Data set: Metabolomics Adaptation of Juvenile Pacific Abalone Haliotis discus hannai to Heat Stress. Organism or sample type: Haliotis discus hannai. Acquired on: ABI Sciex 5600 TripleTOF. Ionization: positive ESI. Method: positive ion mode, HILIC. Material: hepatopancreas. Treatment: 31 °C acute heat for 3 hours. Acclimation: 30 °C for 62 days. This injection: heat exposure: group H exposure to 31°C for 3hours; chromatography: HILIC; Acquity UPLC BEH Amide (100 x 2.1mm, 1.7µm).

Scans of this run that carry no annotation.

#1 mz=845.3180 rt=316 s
"m/z","Height"
"285.1344","14"
"303.1231","28"
"546.1961","14"
"605.2467","28"
"623.2065","14"
"686.9453","12"
"687.3689","12"
"687.9180","12"
"690.6259","12"
"784.2435","14"
"791.2797","14"
"827.1466","14"
"827.4134","28"
"828.0926","14"
"828.2625","14"
"842.6816","14"
"842.9672","14"
"845.3108","999"

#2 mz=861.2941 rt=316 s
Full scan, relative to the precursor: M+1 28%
"m/z","Height"
"675.7249","6"
"701.1462","6"
"737.1317","6"
"739.0444","6"
"817.3228","6"
"843.1713","6"
"843.3141","6"
"844.8369","6"
"845.0657","6"
"845.3230","29"
"845.4579","6"
"845.8174","6"
"858.6124","12"
"859.6010","6"
"861.2910","999"

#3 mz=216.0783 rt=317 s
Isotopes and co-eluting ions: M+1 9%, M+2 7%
"m/z","Height"
"71.0890","35"
"96.0743","41"
"97.0797","31"
"108.0731","39"
"109.0790","999"
"124.0926","34"
"127.0371","316"
"129.0550","48"
"139.0347","87"
"140.0423","138"
"142.0600","90"
"155.0656","58"
"170.1570","31"
"171.0637","30"
"181.0493","41"
"199.0590","37"

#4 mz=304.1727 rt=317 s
"m/z","Height"
"46.0673","33"
"96.0840","40"
"100.0779","32"
"101.0616","36"
"111.0442","33"
"114.0931","999"
"128.0703","64"
"214.1385","65"
"224.1249","37"
"242.1339","30"

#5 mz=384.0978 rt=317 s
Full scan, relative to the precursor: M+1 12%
"m/z","Height"
"59.0543","37"
"69.0365","56"
"97.0299","37"
"104.9694","37"
"114.0931","670"
"119.9928","316"
"121.0047","75"
"128.0767","37"
"140.0689","56"
"150.0789","37"
"174.0374","37"
"175.0121","293"
"176.0174","523"
"213.1649","56"
"214.1447","75"
"235.0321","999"
"264.1081","56"
"384.1005","56"

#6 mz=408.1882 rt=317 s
"m/z","Height"
"40.9655","116"
"85.0677","116"
"89.0640","116"
"112.0846","116"
"119.9928","232"
"126.0539","116"
"127.0324","579"
"150.0876","116"
"154.0436","232"
"175.0046","116"
"176.0155","348"
"200.0515","348"
"201.0525","116"
"202.0700","464"
"235.0278","464"
"253.1146","232"
"266.1720","232"
"408.1875","999"

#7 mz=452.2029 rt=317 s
"m/z","Height"
"45.0364","136"
"89.0613","409"
"104.1116","136"
"121.0882","136"
"126.0586","136"
"133.0963","272"
"160.9065","136"
"175.1199","272"
"180.0769","136"
"184.0720","999"
"213.1280","136"
"239.1475","272"
"240.1351","136"
"258.0751","136"
"265.1459","136"
"269.1400","272"
"354.2339","272"
"452.2076","545"

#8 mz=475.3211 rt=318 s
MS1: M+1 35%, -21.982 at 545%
"m/z","Height"
"70.0678","333"
"86.0947","333"
"114.0991","333"
"129.0550","666"
"184.0625","333"
"210.1515","666"
"216.0759","333"
"217.0892","666"
"219.0731","333"
"228.1526","333"
"229.0811","333"
"233.1444","333"
"274.2101","666"
"337.2072","666"
"354.2392","999"
"355.2264","666"
"372.2463","999"
"452.2375","666"

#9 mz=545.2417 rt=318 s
"m/z","Height"
"74.0758","333"
"126.0555","333"
"174.0875","666"
"184.0739","333"
"202.0660","333"
"204.0946","333"
"212.0994","333"
"216.0800","333"
"234.1217","333"
"285.0994","333"
"299.0370","333"
"318.8862","333"
"339.1712","333"
"345.1053","333"
"351.0724","333"
"442.3113","999"
"479.2743","666"
"527.2957","666"

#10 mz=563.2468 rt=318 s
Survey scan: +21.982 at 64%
"m/z","Height"
"123.0787","79"
"201.0685","79"
"202.0680","79"
"203.0460","79"
"210.0334","79"
"236.0846","79"
"241.1291","79"
"243.1321","79"
"288.1231","79"
"330.0563","79"
"349.2003","79"
"349.7283","79"
"352.0790","79"
"354.2497","79"
"382.0707","79"
"453.3318","79"
"527.2473","318"
"545.2451","999"

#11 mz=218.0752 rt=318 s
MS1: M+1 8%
"m/z","Height"
"74.0262","57"
"109.0790","999"
"114.0300","33"
"124.0894","33"
"127.0324","175"
"129.0294","120"
"139.0330","60"
"140.0406","79"
"141.0318","65"
"142.0399","47"
"144.0550","71"
"155.0656","71"
"171.0582","33"

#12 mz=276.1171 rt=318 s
"m/z","Height"
"60.0487","242"
"69.0377","97"
"70.0678","97"
"71.0522","97"
"84.0442","734"
"86.0633","999"
"100.0807","145"
"101.0771","97"
"114.0930","613"
"118.0855","145"
"127.0324","343"
"128.0703","305"
"130.0515","665"
"157.0457","319"
"172.1111","145"
"178.0910","145"
"196.1374","255"
"214.1426","194"
